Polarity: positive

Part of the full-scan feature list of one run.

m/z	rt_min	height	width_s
169.051	3.92	1.9e1	3
304.001	3.92	1.8e1	3
385.130	3.92	3.3e1	3
625.135	3.93	3.1e1	3
1229.211	3.93	2.4e1	3
669.085	3.93	1.3e1	5
1223.295	3.94	4.5e1	2
447.096	3.95	3.7e1	3
659.125	3.95	1.9e1	4
546.033	3.95	1.2e1	3
662.057	3.96	2.4e1	3
179.070	3.97	2.0e1	3
640.267	3.98	5.2e1	2
130.966	3.98	4.4e1	9
141.959	3.98	3.9e1	17
128.951	3.98	3.8e1	12
177.054	3.98	1.9e1	3
130.011	3.98	1.3e1	4
115.966	3.98	1.1e1	4
102.092	3.99	1.2e1	5
635.304	4.00	1.4e1	5
641.161	4.00	1.4e1	4
597.160	4.01	4.9e1	3
765.353	4.02	1.9e1	4
209.154	4.03	6.4e1	2
191.143	4.03	2.2e1	4
263.140	4.03	3.3e1	2
186.956	4.03	2.5e1	5
644.298	4.03	2.1e1	3
141.963	4.04	3.3e1	2
432.269	4.04	2.3e1	4
654.303	4.04	2.1e1	4
127.074	4.04	2.0e1	2
155.072	4.04	1.7e1	3
574.292	4.04	1.7e1	4
114.968	4.04	1.2e1	4
111.018	4.05	2.7e1	11
664.066	4.07	5.4e1	2
618.060	4.07	5.1e1	2
665.075	4.07	3.9e1	4
330.547	4.07	1.5e1	3
433.111	4.08	5.8e1	6
619.071	4.08	3.6e1	4
112.018	4.08	1.3e1	3
158.005	4.08	2.7e1	4
927.173	4.08	1.4e1	3
701.084	4.09	5.1e1	4
431.248	4.09	2.4e1	2
1407.175	4.10	5.3e1	2
481.980	4.10	3.1e1	4
447.092	4.13	4.6e1	4
471.083	4.13	2.5e1	2
102.092	4.14	1.4e1	6
151.040	4.14	6.2e1	4
883.919	4.14	1.8e1	3
502.011	4.14	1.6e1	3
773.185	4.15	5.5e1	4
186.955	4.15	2.2e1	7
1695.439	4.17	6.2e1	2
592.105	4.17	5.8e1	3
1747.368	4.17	4.1e1	4
502.279	4.17	2.0e1	4
1154.236	4.17	1.3e1	3
587.140	4.18	6.6e1	4
664.070	4.18	5.6e1	5
445.109	4.18	5.5e1	3
1131.297	4.18	5.0e1	4
900.634	4.18	2.4e1	3
1153.267	4.18	2.0e1	3
583.100	4.18	1.7e1	4
550.163	4.18	1.6e1	3
592.614	4.19	3.6e1	4
331.545	4.19	1.2e1	3
330.549	4.19	2.7e1	5
141.960	4.20	3.5e1	7
128.949	4.21	3.6e1	7
634.226	4.22	5.2e1	3
581.144	4.22	3.1e1	3
111.023	4.23	3.0e1	6
655.179	4.23	2.8e1	3
493.128	4.23	2.3e1	4
157.998	4.23	2.0e1	4
130.967	4.24	4.3e1	11
186.959	4.24	2.9e1	6
111.983	4.24	1.4e1	12
110.016	4.24	1.3e1	3
111.018	4.24	3.1e1	8
581.158	4.24	2.0e1	4
111.989	4.24	1.2e1	6
114.975	4.24	1.1e1	5
141.961	4.25	3.0e1	3
801.240	4.25	2.9e1	2
168.066	4.26	4.1e1	3
332.117	4.27	4.2e1	3
463.130	4.27	2.0e1	4
102.016	4.27	1.3e1	11
1189.314	4.29	5.3e1	3
1212.283	4.29	3.1e1	4
1211.297	4.30	5.8e1	3
633.118	4.30	4.6e1	3
